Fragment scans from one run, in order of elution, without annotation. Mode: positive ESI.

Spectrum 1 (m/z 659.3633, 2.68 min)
minor, ≤ 10 % at m/z 141.105, 247.134, 491.254.
moderate, 10–50 % at m/z 169.100, 199.109, 227.105, 229.122, 316.170, 345.186.
major, > 50 % at m/z 344.186.

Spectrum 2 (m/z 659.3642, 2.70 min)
minor, ≤ 10 % at m/z 120.083.
moderate, 10–50 % at m/z 141.106, 169.100, 199.111, 227.106, 229.121, 316.169, 345.188, 491.254.
major, > 50 % at m/z 344.185.

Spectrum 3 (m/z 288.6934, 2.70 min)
minor, ≤ 10 % at m/z 93.047, 95.062, 111.075, 224.161.
moderate, 10–50 % at m/z 70.069, 116.073, 251.153.
major, > 50 % at m/z 110.075, 178.137, 223.159.

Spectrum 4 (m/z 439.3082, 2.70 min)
minor, ≤ 10 % at m/z 70.066, 116.075, 184.153, 324.230, 327.213.
moderate, 10–50 % at m/z 212.148, 229.157, 326.211.
major, > 50 % at m/z 183.152, 211.147.

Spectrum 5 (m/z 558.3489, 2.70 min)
minor, ≤ 10 % at m/z 171.150, 195.115, 199.148.
moderate, 10–50 % at m/z 264.147, 361.198.
major, > 50 % at m/z 263.143, 360.195.

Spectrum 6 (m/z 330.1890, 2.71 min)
moderate, 10–50 % at m/z 70.068, 170.103, 245.131, 316.171.
major, > 50 % at m/z 141.103, 169.101, 183.114, 217.137, 270.164, 298.160.

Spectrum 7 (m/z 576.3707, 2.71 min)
minor, ≤ 10 % at m/z 224.161.
moderate, 10–50 % at m/z 110.073, 116.074, 178.136, 183.151, 229.159, 326.208.
major, > 50 % at m/z 211.146, 223.158, 251.152.

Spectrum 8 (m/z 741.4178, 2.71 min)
moderate, 10–50 % at m/z 155.082, 183.151, 245.133, 257.128, 337.227, 365.221, 399.208, 484.295, 512.288.
major, > 50 % at m/z 230.116.

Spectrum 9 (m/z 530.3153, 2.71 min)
minor, ≤ 10 % at m/z 70.068, 230.159, 245.133, 284.137, 383.234.
moderate, 10–50 % at m/z 127.089, 155.085, 217.136, 286.178.
major, > 50 % at m/z 229.157.

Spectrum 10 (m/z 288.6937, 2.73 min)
minor, ≤ 10 % at m/z 70.067, 93.046, 179.139.
moderate, 10–50 % at m/z 95.063, 116.075, 178.135, 223.160, 224.159, 251.153.
major, > 50 % at m/z 110.074.

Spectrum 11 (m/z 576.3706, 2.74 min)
minor, ≤ 10 % at m/z 224.161, 252.157.
moderate, 10–50 % at m/z 110.074, 116.073, 178.136, 183.152, 326.209.
major, > 50 % at m/z 211.147, 223.159, 251.153.

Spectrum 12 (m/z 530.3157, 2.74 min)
minor, ≤ 10 % at m/z 70.066, 217.136, 245.131, 286.178, 302.154.
moderate, 10–50 % at m/z 127.088, 155.085, 230.161, 383.235.
major, > 50 % at m/z 229.158.

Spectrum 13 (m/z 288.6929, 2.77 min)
minor, ≤ 10 % at m/z 86.099, 206.135.
moderate, 10–50 % at m/z 111.079, 116.076, 179.136, 223.157, 251.153, 252.154.
major, > 50 % at m/z 110.074, 178.135.

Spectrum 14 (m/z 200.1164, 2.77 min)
minor, ≤ 10 % at m/z 158.065, 160.080, 162.053, 168.081, 170.072.
moderate, 10–50 % at m/z 172.080, 173.087, 185.089.
major, > 50 % at m/z 159.070, 184.080.

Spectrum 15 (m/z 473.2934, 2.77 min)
minor, ≤ 10 % at m/z 183.148, 245.137, 376.231.
moderate, 10–50 % at m/z 217.138, 230.161.
major, > 50 % at m/z 229.159.

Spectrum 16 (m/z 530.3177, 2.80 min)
minor, ≤ 10 % at m/z 120.083, 183.150, 230.161, 284.145, 286.181, 383.232.
moderate, 10–50 % at m/z 127.090, 155.085, 217.138.
major, > 50 % at m/z 229.159.

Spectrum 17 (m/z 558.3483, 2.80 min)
minor, ≤ 10 % at m/z 70.067, 171.151, 229.153, 274.070, 362.213.
moderate, 10–50 % at m/z 264.149, 361.199.
major, > 50 % at m/z 263.143, 360.195.

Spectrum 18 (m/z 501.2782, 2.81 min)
moderate, 10–50 % at m/z 155.085, 183.153, 213.090, 217.137, 233.127, 252.139, 301.188, 337.227, 415.194.
major, > 50 % at m/z 230.117.

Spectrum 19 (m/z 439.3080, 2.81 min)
minor, ≤ 10 % at m/z 86.100, 167.154, 230.158, 328.219.
moderate, 10–50 % at m/z 70.069, 183.153, 211.144, 327.213.
major, > 50 % at m/z 229.158, 326.210.

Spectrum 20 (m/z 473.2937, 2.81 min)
minor, ≤ 10 % at m/z 144.088, 183.146, 218.143, 245.133, 247.058.
moderate, 10–50 % at m/z 217.138, 230.157.
major, > 50 % at m/z 229.157.

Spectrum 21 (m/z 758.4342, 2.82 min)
minor, ≤ 10 % at m/z 217.140, 471.220, 491.262.
moderate, 10–50 % at m/z 199.105, 227.108, 245.131, 268.168, 345.186, 588.300.
major, > 50 % at m/z 344.184.

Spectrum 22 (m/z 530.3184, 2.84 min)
minor, ≤ 10 % at m/z 230.161, 284.142, 302.152.
moderate, 10–50 % at m/z 127.091, 155.085.
major, > 50 % at m/z 229.160.

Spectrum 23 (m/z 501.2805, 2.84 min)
moderate, 10–50 % at m/z 136.077, 155.088, 183.152, 213.090, 217.138, 229.110, 233.132, 261.124, 337.226.
major, > 50 % at m/z 230.118.

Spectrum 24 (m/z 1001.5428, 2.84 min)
moderate, 10–50 % at m/z 183.156, 231.122, 233.131, 252.137, 261.131, 366.230.
major, > 50 % at m/z 230.118, 337.227, 365.220, 594.331.

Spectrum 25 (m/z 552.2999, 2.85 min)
minor, ≤ 10 % at m/z 195.082, 211.149.
moderate, 10–50 % at m/z 127.093, 229.158, 296.141, 326.210, 342.237, 440.197.
major, > 50 % at m/z 342.142, 439.194.

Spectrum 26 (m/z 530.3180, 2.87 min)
minor, ≤ 10 % at m/z 70.068, 120.086, 230.159, 284.143, 302.153.
moderate, 10–50 % at m/z 127.090, 155.085.
major, > 50 % at m/z 229.159.

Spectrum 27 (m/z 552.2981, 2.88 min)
moderate, 10–50 % at m/z 183.157, 211.144, 230.112, 245.128, 296.137, 342.138, 377.722, 440.208.
major, > 50 % at m/z 229.157, 439.195.

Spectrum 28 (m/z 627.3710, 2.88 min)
moderate, 10–50 % at m/z 127.096, 144.954, 155.081, 217.135, 245.128, 286.177, 624.247.
major, > 50 % at m/z 229.157, 383.229, 384.232.

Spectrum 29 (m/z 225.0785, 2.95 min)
minor, ≤ 10 % at m/z 120.055, 169.074, 183.079, 188.142, 197.073, 209.056.
moderate, 10–50 % at m/z 180.064, 181.071, 207.058.
major, > 50 % at m/z 179.063.

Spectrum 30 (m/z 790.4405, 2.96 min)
minor, ≤ 10 % at m/z 126.058, 261.123, 530.301.
moderate, 10–50 % at m/z 155.084, 217.133, 233.136, 286.181, 384.237.
major, > 50 % at m/z 229.158, 383.233.

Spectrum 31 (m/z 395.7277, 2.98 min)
moderate, 10–50 % at m/z 120.085, 155.082, 229.157, 233.132, 261.125, 262.130.
major, > 50 % at m/z 70.069, 136.081, 217.136, 245.131.

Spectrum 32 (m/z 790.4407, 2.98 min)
minor, ≤ 10 % at m/z 505.244.
moderate, 10–50 % at m/z 136.077, 155.084, 229.157, 233.131, 261.126, 286.180, 384.237, 530.297.
major, > 50 % at m/z 383.232.

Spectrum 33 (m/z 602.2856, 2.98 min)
minor, ≤ 10 % at m/z 203.100, 312.149, 441.149.
moderate, 10–50 % at m/z 243.089, 245.132, 257.102, 340.141, 341.152, 360.198.
major, > 50 % at m/z 217.135.

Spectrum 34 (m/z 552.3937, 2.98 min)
minor, ≤ 10 % at m/z 98.063, 306.228, 324.216, 342.240, 471.511, 533.234.
moderate, 10–50 % at m/z 183.151, 211.150, 230.156.
major, > 50 % at m/z 229.158.

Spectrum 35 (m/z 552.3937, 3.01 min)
minor, ≤ 10 % at m/z 70.069, 86.099, 212.148, 342.238.
moderate, 10–50 % at m/z 183.151, 230.162, 324.232.
major, > 50 % at m/z 211.148, 229.157.

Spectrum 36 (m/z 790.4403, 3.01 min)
minor, ≤ 10 % at m/z 245.132, 505.246.
moderate, 10–50 % at m/z 155.085, 229.158, 233.129, 261.127, 286.180, 384.238, 530.303.
major, > 50 % at m/z 383.232.

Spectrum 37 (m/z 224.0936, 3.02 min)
minor, ≤ 10 % at m/z 149.097, 152.053, 153.053, 181.076, 196.093.
moderate, 10–50 % at m/z 180.069, 197.077, 207.058, 208.056.
major, > 50 % at m/z 179.061.

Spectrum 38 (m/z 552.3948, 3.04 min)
minor, ≤ 10 % at m/z 70.067, 184.154, 212.150, 230.160, 325.238, 342.239.
moderate, 10–50 % at m/z 183.152, 324.227.
major, > 50 % at m/z 211.147, 229.159.

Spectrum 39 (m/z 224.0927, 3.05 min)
minor, ≤ 10 % at m/z 171.056, 181.080, 196.084.
moderate, 10–50 % at m/z 105.031, 152.052, 180.061, 197.070, 207.058, 208.056.
major, > 50 % at m/z 179.064.

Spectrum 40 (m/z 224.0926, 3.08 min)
minor, ≤ 10 % at m/z 151.048, 153.053, 181.083, 196.084.
moderate, 10–50 % at m/z 180.064, 207.058.
major, > 50 % at m/z 179.064.

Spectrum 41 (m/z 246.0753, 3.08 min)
minor, ≤ 10 % at m/z 144.049, 154.080, 158.061, 184.089, 188.071, 214.128, 234.955.
moderate, 10–50 % at m/z 172.083.
major, > 50 % at m/z 159.070, 244.173.

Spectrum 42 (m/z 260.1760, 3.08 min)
moderate, 10–50 % at m/z 113.071, 159.071, 172.081, 184.080, 186.087, 188.075, 198.088, 211.098, 242.152.
major, > 50 % at m/z 175.062.

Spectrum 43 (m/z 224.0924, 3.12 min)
minor, ≤ 10 % at m/z 152.048, 153.049, 170.061, 196.090, 205.029.
moderate, 10–50 % at m/z 180.067, 181.072, 207.063, 208.058.
major, > 50 % at m/z 179.060.

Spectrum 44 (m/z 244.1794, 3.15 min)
moderate, 10–50 % at m/z 130.069, 158.058, 160.071, 172.071, 173.084, 184.080, 198.097, 207.125, 242.156.
major, > 50 % at m/z 159.069.

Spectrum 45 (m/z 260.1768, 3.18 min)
moderate, 10–50 % at m/z 147.073, 158.062, 160.075, 162.059, 174.088, 188.072, 258.151.
major, > 50 % at m/z 159.069, 175.065, 242.160.

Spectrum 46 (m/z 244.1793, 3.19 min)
moderate, 10–50 % at m/z 131.074, 154.072, 160.071, 169.082, 172.075, 174.168, 184.078, 185.089, 210.062.
major, > 50 % at m/z 159.070.

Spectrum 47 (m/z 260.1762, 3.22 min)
moderate, 10–50 % at m/z 147.070, 162.053, 176.071, 183.073, 184.077, 188.081, 242.152, 258.150.
major, > 50 % at m/z 159.070, 175.063.

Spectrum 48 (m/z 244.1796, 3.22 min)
moderate, 10–50 % at m/z 158.061, 160.072, 162.029, 173.084, 184.079, 185.080, 186.092, 210.099.
major, > 50 % at m/z 159.069, 172.078.

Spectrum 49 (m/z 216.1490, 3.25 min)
minor, ≤ 10 % at m/z 130.068, 160.075, 173.086.
moderate, 10–50 % at m/z 172.077.
major, > 50 % at m/z 159.071.

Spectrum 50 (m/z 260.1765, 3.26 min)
moderate, 10–50 % at m/z 147.068, 172.078, 176.068, 183.087, 186.091, 188.071, 196.075, 242.152.
major, > 50 % at m/z 159.068, 175.065.

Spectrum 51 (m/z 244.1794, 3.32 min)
minor, ≤ 10 % at m/z 175.069.
moderate, 10–50 % at m/z 130.069, 158.067, 160.079, 172.078, 173.082, 184.078, 185.084, 242.156.
major, > 50 % at m/z 159.067.

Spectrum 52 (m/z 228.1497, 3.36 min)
minor, ≤ 10 % at m/z 172.079, 185.085, 199.098.
moderate, 10–50 % at m/z 130.067, 158.063, 160.076, 184.078, 198.094.
major, > 50 % at m/z 159.070.

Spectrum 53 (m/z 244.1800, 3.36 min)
minor, ≤ 10 % at m/z 146.060, 158.061, 160.075, 176.074, 184.081, 187.084, 198.088.
moderate, 10–50 % at m/z 172.076, 242.155.
major, > 50 % at m/z 159.071.

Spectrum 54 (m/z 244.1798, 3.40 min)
minor, ≤ 10 % at m/z 120.048, 130.068, 158.063, 173.085, 175.064, 186.100.
moderate, 10–50 % at m/z 172.075, 184.075, 242.160.
major, > 50 % at m/z 159.069.

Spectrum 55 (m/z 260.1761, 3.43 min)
moderate, 10–50 % at m/z 146.062, 147.068, 162.053, 172.073, 176.072, 186.088, 188.074, 258.189.
major, > 50 % at m/z 159.070, 175.065.

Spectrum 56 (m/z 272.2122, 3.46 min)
minor, ≤ 10 % at m/z 160.076, 173.086, 240.124.
moderate, 10–50 % at m/z 120.048, 159.074, 184.080, 185.085, 199.095.
major, > 50 % at m/z 172.078, 270.192.

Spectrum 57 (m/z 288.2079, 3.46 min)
minor, ≤ 10 % at m/z 172.079, 186.087.
moderate, 10–50 % at m/z 159.070, 160.074, 184.081, 198.091, 202.106, 271.189, 286.185.
major, > 50 % at m/z 270.189.

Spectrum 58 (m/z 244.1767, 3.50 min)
minor, ≤ 10 % at m/z 130.065, 158.062, 167.074.
moderate, 10–50 % at m/z 160.077, 172.079, 173.083, 184.080, 185.080, 242.158.
major, > 50 % at m/z 159.071.

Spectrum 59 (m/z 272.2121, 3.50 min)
moderate, 10–50 % at m/z 81.076, 130.062, 142.067, 160.075, 173.086, 185.084.
major, > 50 % at m/z 159.068, 172.082, 184.078, 270.190.

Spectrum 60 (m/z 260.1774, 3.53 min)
moderate, 10–50 % at m/z 146.061, 147.068, 158.062, 159.070, 162.061, 172.081, 176.068, 188.075, 189.078.
major, > 50 % at m/z 175.063.

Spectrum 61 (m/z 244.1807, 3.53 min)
minor, ≤ 10 % at m/z 146.066, 147.087, 173.082, 186.087.
moderate, 10–50 % at m/z 160.075, 172.081, 184.079, 185.087, 242.150.
major, > 50 % at m/z 159.070.

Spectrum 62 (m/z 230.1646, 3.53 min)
moderate, 10–50 % at m/z 147.071, 158.061, 160.077, 168.089, 172.079, 184.070, 185.088, 186.092, 228.136.
major, > 50 % at m/z 159.070.

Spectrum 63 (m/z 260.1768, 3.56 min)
moderate, 10–50 % at m/z 146.066, 147.071, 159.069, 160.072, 162.054, 172.073, 186.094, 188.073, 258.192.
major, > 50 % at m/z 175.064.

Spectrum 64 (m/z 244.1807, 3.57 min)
minor, ≤ 10 % at m/z 131.081, 158.061, 173.087, 183.078.
moderate, 10–50 % at m/z 160.072, 172.074, 184.081, 185.081, 242.155.
major, > 50 % at m/z 159.070.

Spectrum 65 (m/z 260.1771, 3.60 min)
minor, ≤ 10 % at m/z 130.067, 162.059.
moderate, 10–50 % at m/z 146.062, 147.071, 159.071, 176.073, 186.086, 188.069, 258.186.
major, > 50 % at m/z 175.067.

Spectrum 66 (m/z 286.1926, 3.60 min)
moderate, 10–50 % at m/z 173.082, 182.097, 188.068, 198.089, 268.171, 271.192, 284.208.
major, > 50 % at m/z 159.073, 172.076, 270.190.

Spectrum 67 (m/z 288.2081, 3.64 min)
moderate, 10–50 % at m/z 172.077, 173.084, 175.066, 185.084, 198.089, 271.200, 272.194.
major, > 50 % at m/z 159.071, 270.189, 286.180.

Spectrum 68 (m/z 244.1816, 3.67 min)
minor, ≤ 10 % at m/z 120.049, 158.061, 185.085, 186.090.
moderate, 10–50 % at m/z 160.074, 172.079, 173.081, 184.079, 242.159.
major, > 50 % at m/z 159.072.

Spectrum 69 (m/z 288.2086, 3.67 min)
moderate, 10–50 % at m/z 158.061, 159.071, 160.076, 184.081, 185.085, 199.102, 268.167, 271.193, 286.184.
major, > 50 % at m/z 270.191.

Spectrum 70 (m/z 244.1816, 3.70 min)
minor, ≤ 10 % at m/z 130.067, 158.066, 186.091, 242.159.
moderate, 10–50 % at m/z 160.074, 172.077, 173.085, 184.079.
major, > 50 % at m/z 159.070.

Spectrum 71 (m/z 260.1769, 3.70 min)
moderate, 10–50 % at m/z 146.063, 147.069, 162.057, 172.078, 176.072, 186.090, 188.073, 258.184.
major, > 50 % at m/z 159.071, 175.066.

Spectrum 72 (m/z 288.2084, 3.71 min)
moderate, 10–50 % at m/z 160.075, 162.056, 172.075, 184.076, 198.088, 271.189, 286.182.
major, > 50 % at m/z 159.071, 270.193, 288.204.

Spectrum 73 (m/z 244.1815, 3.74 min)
minor, ≤ 10 % at m/z 158.060, 185.084, 242.159.
moderate, 10–50 % at m/z 160.073, 172.077, 173.083, 184.079.
major, > 50 % at m/z 159.069.

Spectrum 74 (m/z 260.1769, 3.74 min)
minor, ≤ 10 % at m/z 198.098.
moderate, 10–50 % at m/z 146.061, 147.069, 172.077, 176.068, 186.089, 188.071, 258.186.
major, > 50 % at m/z 159.069, 175.065.

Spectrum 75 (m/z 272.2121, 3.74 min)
minor, ≤ 10 % at m/z 131.030, 168.087, 198.092, 199.092.
moderate, 10–50 % at m/z 172.076, 184.080, 185.086, 186.094.
major, > 50 % at m/z 159.069, 270.186.

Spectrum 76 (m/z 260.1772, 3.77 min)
moderate, 10–50 % at m/z 146.060, 147.070, 158.061, 160.072, 172.076, 186.093, 188.072, 258.186.
major, > 50 % at m/z 159.070, 175.065.

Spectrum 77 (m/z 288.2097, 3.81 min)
minor, ≤ 10 % at m/z 160.076, 175.065, 184.079, 185.083, 198.094.
moderate, 10–50 % at m/z 159.071, 172.078, 271.195, 286.184.
major, > 50 % at m/z 270.191.

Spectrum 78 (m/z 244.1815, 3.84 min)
minor, ≤ 10 % at m/z 130.070, 158.060, 173.085, 186.098, 242.157.
moderate, 10–50 % at m/z 160.073, 172.079, 184.080, 185.086.
major, > 50 % at m/z 159.071.

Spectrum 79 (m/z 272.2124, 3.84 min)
minor, ≤ 10 % at m/z 160.075.
moderate, 10–50 % at m/z 168.084, 172.075, 173.083, 184.079, 185.084, 186.088, 198.088.
major, > 50 % at m/z 159.071, 270.187.

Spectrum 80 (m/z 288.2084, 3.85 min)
moderate, 10–50 % at m/z 158.056, 159.070, 160.072, 172.079, 184.084, 185.082, 198.093, 240.147.
major, > 50 % at m/z 270.187, 286.185.

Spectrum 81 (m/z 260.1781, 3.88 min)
minor, ≤ 10 % at m/z 158.063.
moderate, 10–50 % at m/z 146.063, 147.069, 162.057, 172.079, 176.071, 186.090, 188.074.
major, > 50 % at m/z 159.070, 175.066.

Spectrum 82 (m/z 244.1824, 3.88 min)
minor, ≤ 10 % at m/z 160.075, 168.085, 169.091, 173.085, 186.092.
moderate, 10–50 % at m/z 172.078, 185.086.
major, > 50 % at m/z 159.070, 184.080, 242.158.

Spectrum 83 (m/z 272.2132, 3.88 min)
minor, ≤ 10 % at m/z 173.086, 199.096.
moderate, 10–50 % at m/z 160.077, 168.084, 172.079, 185.084, 186.090.
major, > 50 % at m/z 159.069, 184.077, 270.190.

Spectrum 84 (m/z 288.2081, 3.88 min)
moderate, 10–50 % at m/z 147.072, 159.069, 175.066, 183.068, 184.076, 186.091, 198.096, 240.139.
major, > 50 % at m/z 270.188, 286.184.

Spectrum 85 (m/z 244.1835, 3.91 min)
minor, ≤ 10 % at m/z 173.083.
moderate, 10–50 % at m/z 160.075, 172.079.
major, > 50 % at m/z 159.072.

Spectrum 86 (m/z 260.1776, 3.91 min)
moderate, 10–50 % at m/z 146.062, 147.072, 162.058, 172.078, 176.071, 186.094, 188.074, 258.182.
major, > 50 % at m/z 159.070, 175.066.

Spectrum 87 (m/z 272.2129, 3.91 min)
minor, ≤ 10 % at m/z 175.065.
moderate, 10–50 % at m/z 160.076, 168.084, 172.079, 173.083, 185.086, 186.095.
major, > 50 % at m/z 159.071, 184.078, 270.188.

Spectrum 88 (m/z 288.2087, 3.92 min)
moderate, 10–50 % at m/z 158.067, 159.069, 162.063, 172.081, 175.067, 176.074, 184.081, 186.085, 198.091.
major, > 50 % at m/z 286.186.

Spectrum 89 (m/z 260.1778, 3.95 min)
minor, ≤ 10 % at m/z 258.183.
moderate, 10–50 % at m/z 146.063, 147.070, 162.056, 172.077, 176.071, 186.094, 188.074.
major, > 50 % at m/z 159.071, 175.066.

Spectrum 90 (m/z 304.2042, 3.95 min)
minor, ≤ 10 % at m/z 158.062, 175.072, 188.068, 288.179.
moderate, 10–50 % at m/z 159.070, 176.073, 184.077, 198.093, 287.186.
major, > 50 % at m/z 286.184.

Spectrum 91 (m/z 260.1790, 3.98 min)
minor, ≤ 10 % at m/z 147.071, 160.074, 176.071, 188.075.
moderate, 10–50 % at m/z 158.064, 162.057, 172.078, 175.066, 186.094.
major, > 50 % at m/z 159.071.

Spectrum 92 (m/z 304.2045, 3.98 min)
minor, ≤ 10 % at m/z 146.064, 176.075, 189.078, 304.204.
moderate, 10–50 % at m/z 159.068, 175.068, 188.072, 198.093, 287.189.
major, > 50 % at m/z 286.183.

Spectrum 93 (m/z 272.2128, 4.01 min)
minor, ≤ 10 % at m/z 168.081, 173.084, 186.093, 198.092.
moderate, 10–50 % at m/z 160.074, 172.078, 185.086.
major, > 50 % at m/z 159.070, 184.079, 270.188.

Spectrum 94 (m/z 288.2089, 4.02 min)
moderate, 10–50 % at m/z 147.072, 172.077, 174.059, 184.079, 185.085, 186.092, 198.095.
major, > 50 % at m/z 159.070, 175.068, 286.183.

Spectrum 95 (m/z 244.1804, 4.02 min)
moderate, 10–50 % at m/z 155.078, 158.053, 160.076, 172.082, 173.086, 175.061, 184.080, 185.094, 242.163.
major, > 50 % at m/z 159.069.

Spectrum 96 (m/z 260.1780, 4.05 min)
minor, ≤ 10 % at m/z 172.077, 176.071, 186.087, 189.079.
moderate, 10–50 % at m/z 146.063, 147.071, 159.070, 188.074, 258.182.
major, > 50 % at m/z 175.067.

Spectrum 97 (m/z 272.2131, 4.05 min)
minor, ≤ 10 % at m/z 160.076, 173.084, 198.089.
moderate, 10–50 % at m/z 168.083, 172.079, 185.085, 186.092.
major, > 50 % at m/z 159.071, 184.078, 270.188.

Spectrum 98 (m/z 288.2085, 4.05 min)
moderate, 10–50 % at m/z 160.073, 172.083, 184.077, 188.071, 198.092.
major, > 50 % at m/z 159.070, 162.056, 175.067, 186.087, 286.184.

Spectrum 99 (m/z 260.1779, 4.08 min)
minor, ≤ 10 % at m/z 159.069, 172.081, 186.060, 189.079.
moderate, 10–50 % at m/z 146.063, 147.070, 176.070, 188.074, 258.185.
major, > 50 % at m/z 175.066.

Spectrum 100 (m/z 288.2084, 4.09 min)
moderate, 10–50 % at m/z 159.069, 162.056, 172.076, 175.065, 184.077, 185.086, 186.087, 198.090, 270.186.
major, > 50 % at m/z 286.184.

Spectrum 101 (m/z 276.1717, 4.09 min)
minor, ≤ 10 % at m/z 104.053, 259.073.
moderate, 10–50 % at m/z 159.069, 172.077, 173.085, 176.071, 188.069, 273.215.
major, > 50 % at m/z 175.066, 274.188.

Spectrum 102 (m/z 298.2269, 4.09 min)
moderate, 10–50 % at m/z 146.061, 160.071, 173.081, 177.040, 186.079, 196.075, 223.053.
major, > 50 % at m/z 159.069, 172.080, 296.205.

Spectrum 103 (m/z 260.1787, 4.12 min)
minor, ≤ 10 % at m/z 159.070, 186.057, 189.080, 258.183.
moderate, 10–50 % at m/z 146.062, 147.070, 176.069, 188.073.
major, > 50 % at m/z 175.066.

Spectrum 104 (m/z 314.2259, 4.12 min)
minor, ≤ 10 % at m/z 145.053, 188.076, 189.055, 284.164, 297.209.
moderate, 10–50 % at m/z 159.068, 172.078, 184.074, 210.089.
major, > 50 % at m/z 296.203.

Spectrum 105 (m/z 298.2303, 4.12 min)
moderate, 10–50 % at m/z 145.053, 146.063, 160.079, 172.079, 173.077, 184.071, 186.092, 210.089, 293.066.
major, > 50 % at m/z 159.070.

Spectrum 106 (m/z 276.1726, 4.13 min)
minor, ≤ 10 % at m/z 160.068, 161.077, 176.072, 276.173.
moderate, 10–50 % at m/z 147.073, 159.070, 175.064, 188.077, 273.210.
major, > 50 % at m/z 274.187.

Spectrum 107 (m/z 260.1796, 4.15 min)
minor, ≤ 10 % at m/z 176.070, 258.187.
moderate, 10–50 % at m/z 146.063, 147.071, 188.074.
major, > 50 % at m/z 175.067.

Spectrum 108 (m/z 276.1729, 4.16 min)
minor, ≤ 10 % at m/z 146.061, 173.087, 179.047, 188.071, 189.076, 202.086, 273.212.
moderate, 10–50 % at m/z 175.064, 176.073.
major, > 50 % at m/z 274.185.

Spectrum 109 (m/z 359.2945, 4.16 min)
minor, ≤ 10 % at m/z 173.101, 176.085, 210.081, 244.160, 260.273, 262.171.
moderate, 10–50 % at m/z 175.068, 261.173.
major, > 50 % at m/z 260.168.

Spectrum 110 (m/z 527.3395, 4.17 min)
minor, ≤ 10 % at m/z 172.074, 184.080, 260.171, 357.188, 379.173, 381.267, 460.844.
moderate, 10–50 % at m/z 271.197, 272.204.
major, > 50 % at m/z 270.187.

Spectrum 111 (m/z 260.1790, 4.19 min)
minor, ≤ 10 % at m/z 159.068, 176.070, 258.188.
moderate, 10–50 % at m/z 146.063, 147.071, 188.074.
major, > 50 % at m/z 175.067.

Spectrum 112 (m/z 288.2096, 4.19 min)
moderate, 10–50 % at m/z 158.062, 162.059, 172.079, 175.066, 184.081, 186.085, 199.096.
major, > 50 % at m/z 159.069, 198.092, 286.184.

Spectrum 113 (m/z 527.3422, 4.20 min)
minor, ≤ 10 % at m/z 257.117, 259.222, 261.170, 271.185, 273.198, 320.173, 437.211.
moderate, 10–50 % at m/z 256.172, 272.205.
major, > 50 % at m/z 270.188.

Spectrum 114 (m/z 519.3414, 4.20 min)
minor, ≤ 10 % at m/z 175.069, 282.148, 321.143, 340.092, 379.185, 477.243.
moderate, 10–50 % at m/z 258.188, 259.187, 261.174.
major, > 50 % at m/z 260.166.

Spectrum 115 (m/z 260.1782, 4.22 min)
minor, ≤ 10 % at m/z 186.062, 189.078.
moderate, 10–50 % at m/z 146.061, 147.071, 159.070, 172.077, 176.069, 188.071.
major, > 50 % at m/z 175.065, 258.187.

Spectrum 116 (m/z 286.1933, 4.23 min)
moderate, 10–50 % at m/z 158.063, 162.057, 172.077, 175.066, 183.073, 199.100, 200.075.
major, > 50 % at m/z 159.069, 184.080, 198.093.

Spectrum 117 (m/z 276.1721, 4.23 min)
moderate, 10–50 % at m/z 146.060, 159.069, 162.058, 176.069, 188.073, 189.077, 202.088, 273.205.
major, > 50 % at m/z 175.065, 274.185.

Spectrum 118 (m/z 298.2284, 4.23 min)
moderate, 10–50 % at m/z 158.061, 173.088, 174.087, 183.075, 185.084, 198.097, 227.136.
major, > 50 % at m/z 159.076, 172.078, 296.207.

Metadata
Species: Pseudomonas aeruginosa
Instrument: microTOF LC
Extract: ethyl acetate/methanol
Genotype: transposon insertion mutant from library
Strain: PA14
Data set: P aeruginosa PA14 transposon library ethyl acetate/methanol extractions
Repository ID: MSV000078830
